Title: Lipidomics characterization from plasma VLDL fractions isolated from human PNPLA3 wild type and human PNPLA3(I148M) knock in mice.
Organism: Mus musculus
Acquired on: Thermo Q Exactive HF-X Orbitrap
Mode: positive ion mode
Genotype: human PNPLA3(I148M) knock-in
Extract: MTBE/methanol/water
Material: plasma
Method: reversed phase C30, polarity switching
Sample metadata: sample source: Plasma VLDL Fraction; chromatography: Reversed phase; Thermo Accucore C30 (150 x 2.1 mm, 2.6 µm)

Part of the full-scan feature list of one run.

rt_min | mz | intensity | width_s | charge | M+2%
0.03 | 245.124 | 4.9e6 | 4 | 1 | -
0.03 | 226.012 | 4.7e6 | 4 | - | -
0.03 | 217.130 | 4.5e6 | 4 | 1 | -
0.03 | 231.109 | 4.1e6 | 4 | 1 | -
0.03 | 203.114 | 3.0e6 | 4 | 1 | -
0.03 | 223.988 | 2.2e6 | 4 | - | -
0.03 | 228.007 | 2.1e6 | 4 | - | -
0.03 | 242.035 | 1.9e6 | 4 | - | -
0.03 | 225.135 | 1.6e6 | 4 | - | -
0.03 | 701.620 | 1.5e6 | 4 | - | -
0.03 | 208.039 | 1.4e6 | 4 | - | -
0.03 | 243.019 | 1.4e6 | 4 | - | -
0.03 | 227.070 | 1.3e6 | 4 | - | -
0.03 | 213.135 | 1.1e6 | 4 | - | -
0.03 | 261.066 | 1.1e6 | 4 | - | -
0.03 | 223.015 | 9.3e5 | 4 | - | -
0.03 | 227.114 | 8.8e5 | 4 | - | -
0.03 | 211.119 | 8.6e5 | 4 | - | -
0.03 | 256.087 | 7.4e5 | 4 | - | -
0.03 | 352.321 | 6.4e5 | 4 | - | -
0.03 | 201.008 | 5.9e5 | 4 | - | -
0.03 | 344.228 | 5.8e5 | 4 | - | -
0.03 | 388.254 | 5.7e5 | 4 | - | -
0.03 | 244.140 | 5.3e5 | 4 | - | -
0.03 | 279.093 | 5.0e5 | 4 | - | -
0.03 | 243.109 | 4.6e5 | 4 | - | -
0.03 | 237.171 | 4.4e5 | 4 | - | -
0.03 | 213.098 | 4.1e5 | 4 | - | -
0.91 | 353.936 | 1.3e6 | 45 | 1 | 46
1.00 | 202.180 | 1.1e6 | 5 | 1 | -
1.01 | 261.131 | 3.1e6 | 5 | 1 | -
1.01 | 305.157 | 8.0e5 | 5 | 1 | -
1.01 | 371.277 | 4.5e5 | 8 | 1 | -
1.01 | 344.228 | 4.5e5 | 8 | - | -
1.01 | 443.334 | 4.0e5 | 7 | 1 | -
1.03 | 217.105 | 1.3e7 | 6 | 1 | 1
1.03 | 239.149 | 1.6e6 | 14 | 1 | 3
1.03 | 327.250 | 1.1e6 | 13 | 1 | -
1.03 | 256.175 | 8.9e5 | 14 | 1 | -
1.03 | 300.201 | 6.0e5 | 12 | - | -
1.03 | 226.951 | 5.7e5 | 7 | - | -
1.03 | 355.281 | 4.7e5 | 12 | 1 | -
1.04 | 212.149 | 7.0e5 | 13 | 1 | 8
1.06 | 231.120 | 6.7e5 | 8 | - | -
1.06 | 201.073 | 4.1e5 | 9 | - | -
1.07 | 213.110 | 6.1e5 | 12 | - | -
1.07 | 255.106 | 4.2e5 | 14 | - | -
1.07 | 201.110 | 4.1e5 | 9 | - | -
1.09 | 215.125 | 6.4e6 | 10 | 1 | -
1.10 | 243.120 | 6.7e5 | 9 | 1 | -
1.12 | 239.111 | 8.6e5 | 15 | 1 | -
1.13 | 257.136 | 5.0e6 | 8 | 1 | -
1.13 | 229.141 | 4.4e6 | 9 | 1 | -
1.13 | 273.167 | 3.6e6 | 10 | 1 | -
1.13 | 233.078 | 2.2e6 | 10 | 1 | -
1.13 | 315.178 | 6.9e5 | 11 | - | -
1.13 | 285.131 | 4.9e5 | 13 | - | -
1.15 | 251.185 | 1.4e6 | 10 | 1 | -
1.15 | 252.180 | 8.5e5 | 10 | - | -
1.15 | 331.209 | 4.1e5 | 9 | - | -
1.18 | 235.154 | 7.8e5 | 10 | - | -
1.18 | 269.136 | 5.6e5 | 10 | - | -
1.19 | 299.110 | 1.5e7 | 10 | 1 | 2
1.19 | 207.159 | 3.1e6 | 10 | 1 | -
1.19 | 365.192 | 4.5e5 | 8 | - | -
1.21 | 261.110 | 9.6e6 | 10 | 1 | 1
1.21 | 277.128 | 3.3e6 | 10 | 1 | 3
1.21 | 294.155 | 2.3e6 | 10 | - | -
1.21 | 224.186 | 2.0e6 | 10 | 1 | 29
1.21 | 322.186 | 1.5e6 | 10 | 1 | -
1.21 | 250.178 | 7.1e5 | 11 | - | -
1.21 | 244.191 | 6.4e5 | 10 | 1 | -
1.21 | 214.180 | 6.0e5 | 11 | - | -
1.21 | 247.154 | 5.3e5 | 10 | - | -
1.21 | 203.091 | 5.3e5 | 9 | - | -
1.21 | 252.217 | 4.8e5 | 8 | - | -
1.21 | 310.222 | 4.7e5 | 9 | - | -
1.21 | 315.084 | 4.5e5 | 9 | - | -
1.21 | 236.162 | 4.5e5 | 10 | - | -
1.21 | 309.167 | 4.2e5 | 11 | - | -
1.21 | 230.175 | 4.0e5 | 11 | - | -
1.22 | 239.128 | 8.7e5 | 11 | 1 | -
1.22 | 264.180 | 5.4e5 | 10 | - | -
1.24 | 228.196 | 1.3e6 | 13 | 1 | -
1.25 | 279.093 | 1.1e6 | 10 | 1 | -
1.27 | 207.170 | 1.1e6 | 13 | 1 | -
1.33 | 317.136 | 8.6e5 | 12 | 1 | -
1.33 | 393.286 | 7.4e5 | 10 | 1 | -
1.33 | 376.259 | 4.9e5 | 10 | 1 | -
1.33 | 230.190 | 4.6e5 | 7 | 1 | -
1.34 | 299.183 | 1.1e6 | 10 | 1 | -
1.36 | 294.227 | 4.5e5 | 11 | - | -
1.37 | 255.156 | 5.2e5 | 17 | - | -
1.39 | 249.206 | 9.0e5 | 7 | 1 | -
1.39 | 271.188 | 5.6e5 | 7 | - | -
1.39 | 266.232 | 5.1e5 | 7 | - | -
1.40 | 244.206 | 6.5e6 | 5 | 1 | 2
1.40 | 360.180 | 9.2e5 | 9 | 1 | -
1.42 | 337.104 | 1.1e7 | 9 | 1 | 2
1.42 | 332.149 | 3.0e6 | 9 | 1 | 3
1.42 | 315.122 | 1.3e6 | 9 | 1 | -
1.47 | 288.289 | 6.9e5 | 14 | 1 | -
1.50 | 272.258 | 5.7e5 | 11 | 1 | -
1.62 | 403.389 | 6.0e5 | 9 | 1 | -
1.62 | 304.300 | 4.4e5 | 15 | 1 | -
1.63 | 306.264 | 2.6e6 | 8 | 1 | 2
1.69 | 264.174 | 5.9e5 | 7 | 1 | -
1.75 | 429.405 | 6.6e5 | 11 | 1 | -
1.78 | 365.136 | 1.2e7 | 10 | 1 | 3
1.78 | 360.180 | 4.7e6 | 10 | 1 | 4
1.78 | 343.154 | 3.3e6 | 10 | 1 | 3
1.78 | 388.212 | 1.9e6 | 9 | 1 | 4
1.78 | 431.218 | 8.0e5 | 10 | 1 | -
1.78 | 381.110 | 5.3e5 | 9 | 1 | -
1.86 | 312.230 | 4.9e5 | 10 | 1 | -
1.89 | 267.172 | 4.8e6 | 9 | 1 | -
1.89 | 291.232 | 7.1e5 | 11 | 1 | -
1.93 | 455.421 | 5.1e5 | 12 | 1 | -
1.96 | 378.321 | 4.8e5 | 9 | 1 | -
1.98 | 399.251 | 1.2e6 | 11 | 1 | -
2.01 | 301.141 | 1.0e6 | 10 | 1 | -
2.01 | 324.217 | 4.9e5 | 10 | - | -
2.02 | 279.159 | 3.7e6 | 10 | 1 | 2
2.11 | 431.421 | 8.8e6 | 10 | 1 | 4
2.25 | 355.934 | 7.7e5 | 241 | - | -
2.29 | 457.436 | 7.7e6 | 13 | 1 | 5
2.29 | 353.936 | 1.6e6 | 274 | - | -
2.40 | 387.394 | 7.7e5 | 12 | 1 | -
2.56 | 336.311 | 4.5e5 | 24 | 1 | -
2.57 | 413.410 | 7.2e5 | 30 | 1 | -
2.74 | 293.247 | 4.7e5 | 11 | - | -
2.77 | 330.336 | 7.3e5 | 9 | 1 | -
2.78 | 228.232 | 4.1e5 | 10 | 1 | -
2.99 | 356.352 | 7.2e5 | 8 | 1 | -
3.06 | 459.452 | 6.2e6 | 10 | 1 | 5
3.14 | 415.426 | 4.8e5 | 12 | 1 | -
3.35 | 464.358 | 1.9e6 | 12 | 1 | 5
3.37 | 529.400 | 2.0e7 | 10 | 1 | 5
3.37 | 528.393 | 1.4e6 | 10 | - | -
3.37 | 268.300 | 4.0e5 | 9 | 1 | -
3.50 | 487.352 | 1.2e6 | 9 | 1 | -
3.59 | 500.395 | 6.4e5 | 8 | 1 | -
3.59 | 415.426 | 4.6e5 | 12 | 1 | -
3.60 | 684.445 | 5.8e5 | 12 | 1 | 10
3.65 | 456.368 | 7.8e5 | 9 | 1 | -
3.66 | 654.332 | 6.6e5 | 11 | 1 | -
3.69 | 412.342 | 5.7e5 | 8 | 1 | -
3.86 | 636.424 | 1.8e6 | 21 | 1 | 9
4.12 | 358.368 | 7.4e5 | 8 | 1 | -
4.24 | 312.362 | 5.1e5 | 10 | 1 | -
4.26 | 284.295 | 1.9e6 | 182 | - | -
4.72 | 242.035 | 1.7e6 | 4 | - | -
4.72 | 226.012 | 1.3e6 | 4 | - | -
4.72 | 261.066 | 1.2e6 | 4 | - | -
4.72 | 279.093 | 8.9e5 | 4 | - | -
4.72 | 256.087 | 6.3e5 | 4 | - | -
4.72 | 224.012 | 5.5e5 | 4 | - | -
4.72 | 201.008 | 5.3e5 | 4 | - | -
4.72 | 208.039 | 5.1e5 | 315 | - | -
4.72 | 228.008 | 4.9e5 | 4 | - | -
4.87 | 354.300 | 9.6e5 | 10 | 1 | -
5.03 | 242.035 | 8.2e5 | 4 | - | -
5.03 | 226.012 | 6.8e5 | 4 | - | -
5.03 | 279.093 | 5.6e5 | 4 | - | -
5.03 | 261.066 | 5.3e5 | 4 | - | -
5.27 | 382.441 | 9.4e5 | 83 | - | -
5.62 | 408.309 | 1.0e6 | 11 | 1 | -
5.62 | 474.390 | 5.4e5 | 11 | 1 | -
5.62 | 430.364 | 4.9e5 | 11 | 1 | -
5.64 | 226.180 | 1.0e6 | 12 | 1 | -
5.64 | 209.154 | 4.3e5 | 12 | - | -
5.64 | 431.385 | 4.0e5 | 11 | 1 | -
6.11 | 628.195 | 4.9e5 | 14 | 1 | 46
6.22 | 244.191 | 7.4e5 | 12 | 1 | -
6.44 | 284.295 | 2.1e6 | 19 | 1 | -
6.78 | 672.526 | 4.5e5 | 201 | - | -
6.84 | 391.284 | 2.4e6 | 30 | 1 | -
6.84 | 413.266 | 1.4e6 | 118 | 1 | -
6.87 | 644.495 | 5.2e5 | 257 | - | -
6.91 | 496.421 | 8.0e5 | 202 | - | -
6.91 | 540.447 | 7.9e5 | 208 | - | -
6.91 | 600.468 | 6.0e5 | 278 | 1 | -
6.96 | 393.298 | 6.1e5 | 6 | 1 | -
7.03 | 584.474 | 7.5e5 | 203 | 1 | -
7.10 | 452.395 | 6.5e5 | 296 | - | -
7.29 | 718.647 | 8.6e5 | 46 | - | -
7.29 | 746.676 | 5.4e5 | 41 | - | -
7.29 | 683.609 | 4.4e5 | 45 | - | -
7.31 | 699.604 | 1.1e6 | 100 | - | -
7.31 | 725.608 | 9.4e5 | 44 | - | -
7.31 | 721.585 | 7.2e5 | 99 | - | -
7.31 | 745.657 | 7.1e5 | 45 | - | -
7.35 | 701.620 | 1.7e7 | 45 | 1 | -
7.35 | 723.601 | 7.2e6 | 44 | 1 | -
7.35 | 700.607 | 5.8e5 | 45 | - | -
7.35 | 719.650 | 4.8e5 | 45 | 1 | -
7.35 | 739.574 | 4.1e5 | 46 | - | -
7.37 | 789.683 | 1.2e6 | 45 | 1 | 18
7.40 | 702.214 | 6.4e5 | 8 | 1 | 52
7.43 | 681.651 | 6.8e6 | 42 | 1 | 11
7.43 | 704.635 | 2.1e6 | 98 | 1 | 5
7.66 | 312.326 | 4.1e5 | 6 | - | -
8.09 | 261.066 | 5.2e5 | 4 | - | -
8.22 | 338.341 | 1.7e6 | 155 | - | -
8.31 | 360.323 | 4.9e5 | 103 | - | -
8.37 | 729.651 | 5.3e5 | 58 | 1 | 28
8.61 | 776.233 | 5.2e5 | 8 | 1 | 64
8.62 | 339.345 | 4.2e5 | 136 | - | -
9.67 | 466.535 | 5.8e5 | 5 | 1 | -
9.85 | 850.252 | 4.1e5 | 7 | 1 | 62
10.16 | 393.339 | 8.6e5 | 73 | - | -
10.23 | 657.593 | 2.6e6 | 41 | - | -
10.23 | 679.575 | 1.5e6 | 40 | 1 | -
10.33 | 658.597 | 1.2e6 | 41 | - | -
10.33 | 745.657 | 4.1e5 | 57 | - | -
10.38 | 637.625 | 6.3e5 | 36 | 1 | -
10.39 | 659.604 | 6.0e5 | 36 | 1 | -
10.51 | 801.599 | 1.2e6 | 9 | 1 | 15
10.73 | 683.609 | 6.6e5 | 44 | 1 | -
10.85 | 493.473 | 7.1e5 | 266 | - | -
10.97 | 801.599 | 1.2e6 | 11 | 1 | 16
11.26 | 494.566 | 2.3e6 | 8 | 1 | 8
11.81 | 255.106 | 4.4e5 | 239 | - | -
12.01 | 730.681 | 8.5e5 | 18 | 1 | -
12.08 | 689.644 | 5.1e5 | 28 | - | -
12.20 | 707.606 | 1.5e7 | 31 | 1 | 13
12.20 | 702.651 | 4.6e6 | 24 | 1 | -
12.20 | 773.688 | 3.5e6 | 28 | 1 | -
12.20 | 667.662 | 7.8e5 | 25 | - | -
12.20 | 705.591 | 4.0e5 | 33 | - | -
12.22 | 685.625 | 2.6e7 | 26 | 1 | 24
12.23 | 806.570 | 1.4e6 | 10 | 1 | 19
12.23 | 360.323 | 4.2e5 | 8 | - | -
12.25 | 665.656 | 7.3e6 | 23 | 1 | -
12.25 | 667.614 | 1.6e6 | 24 | 1 | -
12.25 | 681.579 | 4.9e5 | 7 | 1 | -
12.26 | 376.395 | 8.5e6 | 6 | 1 | 4
12.26 | 253.091 | 5.1e6 | 11 | 1 | 7
12.26 | 225.096 | 2.6e6 | 10 | 1 | 5
12.26 | 211.117 | 1.1e6 | 12 | - | -
12.26 | 521.505 | 9.5e5 | 201 | - | -
12.26 | 209.101 | 6.3e5 | 10 | - | -
12.26 | 269.064 | 4.1e5 | 13 | - | -
12.26 | 409.313 | 4.0e5 | 12 | 2 | -
12.26 | 395.352 | 4.0e5 | 18 | - | -
12.27 | 267.106 | 5.0e6 | 11 | 1 | -
12.27 | 775.695 | 6.5e5 | 26 | 1 | -
12.27 | 859.762 | 5.7e5 | 27 | - | -
12.27 | 549.536 | 4.9e5 | 29 | 1 | -
12.27 | 240.115 | 4.7e5 | 10 | - | -
12.29 | 738.647 | 7.8e7 | 7 | 1 | 12
12.29 | 760.629 | 3.9e6 | 5 | 1 | 13
12.30 | 737.641 | 3.3e6 | 8 | - | -
12.33 | 789.683 | 8.0e5 | 15 | 1 | -
12.33 | 770.690 | 6.1e5 | 27 | 1 | -
12.33 | 710.616 | 4.4e5 | 28 | - | -
12.35 | 759.588 | 1.3e7 | 7 | 1 | 11
12.35 | 570.547 | 9.3e6 | 7 | 1 | 9
12.35 | 742.561 | 2.5e6 | 7 | 1 | 13
12.35 | 729.662 | 2.4e6 | 14 | 1 | -
12.35 | 758.582 | 8.4e5 | 7 | - | -
12.35 | 743.678 | 7.0e5 | 16 | - | -
12.36 | 723.603 | 6.5e6 | 15 | 1 | 13
12.36 | 764.543 | 1.2e6 | 8 | 1 | 16
12.36 | 745.656 | 9.6e5 | 10 | 1 | -
12.36 | 830.625 | 8.3e5 | 7 | 1 | -
12.36 | 745.696 | 5.9e5 | 26 | - | -
12.36 | 569.541 | 4.9e5 | 8 | - | -
12.36 | 709.692 | 4.4e5 | 22 | 1 | -
12.38 | 744.671 | 5.5e5 | 32 | - | -
12.42 | 610.185 | 7.4e5 | 7 | 1 | 40
12.59 | 782.570 | 1.3e6 | 10 | 1 | 12
12.65 | 255.106 | 4.0e5 | 41 | - | -
12.82 | 758.570 | 2.4e6 | 11 | 1 | 16
12.90 | 522.598 | 6.4e6 | 7 | 1 | 8
12.90 | 665.461 | 8.4e5 | 24 | - | -
12.94 | 681.484 | 3.0e6 | 23 | 1 | -
12.94 | 801.495 | 5.3e5 | 21 | 1 | -
12.96 | 723.513 | 1.3e6 | 25 | - | -
13.00 | 663.454 | 7.7e6 | 24 | 1 | -
13.00 | 680.481 | 6.1e6 | 24 | - | -
13.00 | 685.436 | 2.6e6 | 25 | 1 | 12
13.00 | 752.523 | 1.7e6 | 26 | - | -
13.01 | 726.463 | 7.4e5 | 22 | - | -
13.01 | 724.516 | 7.1e5 | 21 | - | -
13.01 | 708.513 | 4.5e5 | 19 | - | -
13.13 | 747.523 | 9.9e5 | 13 | 1 | 27
13.15 | 723.602 | 8.4e6 | 17 | 1 | 13
13.15 | 707.491 | 8.3e5 | 26 | 1 | -
13.16 | 751.518 | 3.4e6 | 28 | - | -
13.16 | 753.694 | 1.9e6 | 9 | 1 | -
13.16 | 753.677 | 1.9e6 | 7 | - | -
13.16 | 745.657 | 1.2e6 | 11 | 1 | 15
13.16 | 753.717 | 8.1e5 | 10 | - | -
13.16 | 739.573 | 4.5e5 | 13 | 1 | -
13.17 | 789.683 | 1.1e6 | 10 | 1 | -
13.17 | 764.602 | 9.4e5 | 7 | 2 | -
13.17 | 729.661 | 7.9e5 | 13 | - | -
13.17 | 843.584 | 4.9e5 | 9 | - | -
13.19 | 775.595 | 1.0e7 | 8 | 1 | 11
13.19 | 774.590 | 6.8e5 | 7 | - | -
13.20 | 753.614 | 2.5e8 | 10 | 1 | 11
13.20 | 752.608 | 1.7e7 | 10 | - | -
13.20 | 776.098 | 8.1e5 | 6 | - | -
13.20 | 751.600 | 6.0e5 | 10 | - | -
13.20 | 772.586 | 4.4e5 | 7 | 2 | -
13.22 | 730.665 | 4.0e5 | 11 | - | -
13.51 | 711.567 | 3.4e6 | 7 | 1 | 11
13.66 | 684.204 | 4.2e6 | 7 | 1 | 51
13.79 | 736.641 | 6.0e5 | 13 | - | -
13.82 | 713.656 | 1.6e6 | 13 | 1 | -
13.84 | 735.638 | 1.0e6 | 15 | - | -
13.85 | 665.582 | 6.1e5 | 15 | 1 | -
14.12 | 760.585 | 8.4e5 | 14 | - | -
14.40 | 810.602 | 7.4e5 | 10 | 1 | -
14.49 | 1000.902 | 2.0e6 | 8 | 1 | 26
14.49 | 1071.940 | 1.9e6 | 8 | 1 | 28
14.49 | 1068.943 | 4.1e5 | 9 | 1 | -
14.50 | 983.876 | 2.9e7 | 8 | 1 | 34
14.50 | 1005.858 | 1.3e7 | 9 | 1 | 23
14.50 | 550.629 | 7.8e6 | 8 | 1 | 8
14.50 | 1021.832 | 8.2e5 | 9 | 1 | 27
14.50 | 1027.914 | 8.2e5 | 8 | 1 | -
14.50 | 1042.927 | 6.1e5 | 10 | 1 | -
14.50 | 981.860 | 4.6e5 | 9 | 1 | -
14.50 | 1003.842 | 4.5e5 | 11 | 1 | -
14.53 | 963.907 | 5.4e6 | 8 | 1 | 22
14.64 | 786.601 | 8.3e5 | 12 | 1 | 14
14.99 | 227.070 | 7.1e5 | 623 | - | -
15.02 | 758.223 | 5.2e6 | 7 | 1 | 59
15.67 | 261.066 | 5.8e5 | 60 | - | -
15.80 | 663.580 | 6.3e5 | 10 | 1 | -
15.81 | 658.625 | 5.2e5 | 10 | 1 | -
15.81 | 641.598 | 4.0e5 | 9 | 1 | -
15.93 | 605.584 | 1.7e6 | 6 | 1 | 8
15.93 | 610.540 | 1.4e6 | 6 | 1 | -
16.18 | 832.241 | 4.2e6 | 6 | 1 | 69
16.18 | 587.550 | 4.4e5 | 11 | - | -
16.19 | 565.567 | 5.8e5 | 9 | 1 | -
16.28 | 225.171 | 4.1e6 | 851 | - | -
16.37 | 712.609 | 8.4e5 | 9 | 1 | 15
16.38 | 717.564 | 6.2e5 | 11 | 1 | -
16.44 | 369.351 | 4.2e5 | 6 | 1 | -
16.66 | 505.510 | 5.2e5 | 243 | - | -
16.84 | 573.900 | 6.3e5 | 6 | - | -
16.97 | 906.260 | 3.7e6 | 5 | 1 | 77
16.99 | 226.174 | 5.2e5 | 437 | - | -
17.02 | 569.906 | 4.2e5 | 5 | - | -
17.10 | 686.657 | 3.0e6 | 7 | 1 | 9
17.10 | 649.661 | 1.1e6 | 7 | 1 | 11
17.10 | 671.642 | 8.9e5 | 8 | 1 | -
17.12 | 691.612 | 3.3e6 | 8 | 1 | 14
17.12 | 669.630 | 1.9e6 | 7 | 1 | -
17.12 | 757.694 | 9.0e5 | 8 | 1 | -
17.13 | 369.352 | 1.7e6 | 11 | 1 | -
17.13 | 563.444 | 1.1e6 | 11 | 1 | -
17.13 | 558.489 | 1.0e6 | 11 | 1 | -
17.15 | 552.478 | 4.7e5 | 12 | - | -
17.32 | 371.277 | 8.7e5 | 410 | 1 | -
17.32 | 753.614 | 7.1e5 | 3 | - | -
17.32 | 443.334 | 6.7e5 | 4 | - | -
17.32 | 415.303 | 5.4e5 | 4 | - | -
17.62 | 981.280 | 3.0e6 | 5 | 1 | 54
17.62 | 980.279 | 2.8e6 | 6 | - | -
17.66 | 961.832 | 9.3e5 | 7 | 1 | 22
17.66 | 939.849 | 8.7e5 | 5 | 1 | -
17.66 | 563.534 | 6.0e5 | 157 | - | -
17.94 | 967.881 | 3.2e6 | 7 | 1 | 51
17.94 | 989.863 | 3.2e6 | 7 | 1 | 26
17.94 | 947.912 | 1.0e6 | 7 | 1 | 23
17.94 | 1055.944 | 4.0e5 | 6 | 1 | -
18.13 | 1055.299 | 2.8e6 | 5 | 1 | 62
18.13 | 1054.298 | 2.6e6 | 6 | - | -
18.13 | 209.176 | 1.4e6 | 801 | - | -
18.15 | 719.646 | 4.0e5 | 7 | 1 | -
18.30 | 533.541 | 5.8e5 | 148 | - | -
18.47 | 967.881 | 6.1e6 | 7 | 1 | 45
18.47 | 989.863 | 5.9e6 | 7 | 1 | 25
18.47 | 947.912 | 1.5e6 | 7 | 1 | 21
18.47 | 984.908 | 1.2e6 | 5 | 1 | 24
18.47 | 1055.945 | 7.5e5 | 7 | 1 | 28
18.57 | 1128.317 | 2.0e6 | 6 | 1 | 108
18.73 | 246.101 | 6.4e5 | 444 | - | -
19.14 | 328.254 | 5.0e5 | 329 | - | -
19.19 | 591.565 | 6.0e5 | 108 | 1 | -
19.36 | 561.572 | 4.7e5 | 141 | - | -
19.73 | 355.282 | 8.7e5 | 382 | - | -
19.73 | 679.576 | 7.6e5 | 242 | - | -
19.91 | 918.756 | 4.2e5 | 8 | 1 | -
20.00 | 944.771 | 1.0e6 | 5 | 1 | 21
20.00 | 709.614 | 5.3e5 | 191 | - | -
20.00 | 894.755 | 4.7e5 | 14 | 1 | -
20.29 | 327.250 | 2.3e6 | 558 | - | -
20.29 | 870.755 | 1.7e6 | 8 | 1 | 16
20.29 | 619.596 | 5.3e5 | 62 | - | -
20.29 | 875.710 | 5.0e5 | 7 | 1 | -
20.29 | 844.740 | 4.5e5 | 16 | - | -
20.32 | 894.755 | 9.7e5 | 6 | 1 | -
20.38 | 896.771 | 2.9e6 | 9 | 1 | 21
20.38 | 901.726 | 6.7e5 | 8 | 1 | -
